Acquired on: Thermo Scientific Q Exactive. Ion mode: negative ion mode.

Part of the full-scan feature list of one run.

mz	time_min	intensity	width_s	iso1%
130.135	4.21	5.4e4	10	-
123.963	4.24	1.9e5	5	-
124.051	4.24	1.1e5	3	-
141.071	4.27	2.5e5	10	-
124.052	4.28	2.2e5	5	-
182.920	4.28	4.9e4	21	-
253.031	4.29	9.5e4	28	-
83.050	4.29	3.6e4	8	-
210.016	4.30	8.9e4	16	-
176.984	4.30	3.6e4	25	-
138.020	4.31	2.7e5	180	-
226.012	4.31	5.1e4	20	-
148.906	4.32	1.4e5	16	-
222.016	4.33	2.2e5	42	-
142.998	4.33	5.3e4	21	-
165.038	4.34	1.7e5	66	-
164.042	4.34	7.1e4	46	-
263.068	4.34	3.1e4	17	-
123.963	4.35	3.4e5	5	-
140.963	4.35	2.7e5	7	-
166.014	4.35	2.2e5	45	-
222.096	4.35	4.5e4	15	-
193.025	4.36	3.9e4	25	-
91.030	4.36	3.2e4	47	-
183.963	4.36	3.2e4	22	-
99.020	4.36	3.1e4	32	-
148.906	4.37	1.5e5	8	-
116.112	4.38	3.7e5	4	-
117.078	4.38	4.4e4	16	-
368.156	4.38	3.7e4	14	-
185.093	4.38	3.7e4	9	-
151.040	4.39	2.0e5	196	-
135.045	4.39	1.6e5	180	-
165.030	4.39	1.2e5	11	-
191.020	4.39	1.0e5	38	-
243.124	4.39	9.9e4	35	-
83.049	4.39	6.4e4	4	-
167.071	4.39	5.9e4	25	-
191.092	4.39	5.4e4	31	-
163.015	4.39	4.7e4	26	-
120.018	4.39	4.2e4	21	-
153.067	4.39	3.1e4	6	-
117.056	4.40	1.6e5	65	-
161.082	4.40	1.2e5	34	-
180.030	4.40	1.2e5	45	-
133.992	4.40	5.9e4	14	-
303.145	4.40	5.4e4	18	-
151.051	4.40	5.2e4	19	-
261.134	4.40	5.1e4	9	-
393.213	4.40	5.0e4	12	-
212.031	4.40	4.3e4	11	-
287.150	4.40	4.2e4	11	-
225.113	4.40	3.6e4	12	-
118.968	4.40	3.5e4	29	-
437.239	4.40	3.5e4	8	-
152.919	4.40	3.4e4	6	-
519.347	4.40	3.2e4	14	-
224.031	4.40	3.1e4	12	-
185.082	4.41	2.2e5	142	-
159.887	4.41	1.5e5	13	-
102.020	4.41	1.5e5	12	-
113.025	4.41	1.4e5	87	-
117.069	4.41	1.2e5	12	-
333.155	4.41	9.1e4	11	-
137.991	4.41	8.6e4	32	-
81.953	4.41	8.4e4	10	-
136.017	4.41	7.5e4	182	-
198.954	4.41	7.0e4	17	-
137.061	4.41	7.0e4	11	-
275.150	4.41	7.0e4	14	-
146.025	4.41	6.4e4	103	-
375.202	4.41	6.4e4	10	-
180.033	4.41	5.9e4	12	-
349.187	4.41	5.8e4	10	-
161.885	4.41	5.7e4	7	-
236.096	4.41	5.4e4	9	-
80.965	4.41	5.3e4	11	-
230.103	4.41	4.9e4	8	-
307.140	4.41	4.6e4	14	-
426.198	4.41	4.5e4	17	-
345.192	4.41	4.4e4	7	-
319.176	4.41	3.9e4	9	-
245.139	4.41	3.9e4	17	-
146.054	4.41	3.7e4	19	-
165.067	4.41	3.4e4	18	-
359.171	4.41	3.4e4	9	-
234.150	4.41	3.3e4	9	-
327.181	4.41	3.3e4	12	-
294.179	4.41	3.1e4	40	-
259.119	4.42	3.0e5	23	11
138.988	4.42	3.0e5	32	-
155.071	4.42	2.8e5	16	13
215.092	4.42	2.3e5	48	-
190.036	4.42	2.1e5	9	-
177.077	4.42	2.0e5	15	-
135.971	4.42	1.9e5	40	-
277.129	4.42	1.9e5	46	-
305.161	4.42	1.2e5	8	-
459.327	4.42	1.1e5	12	39
203.092	4.42	1.1e5	21	-
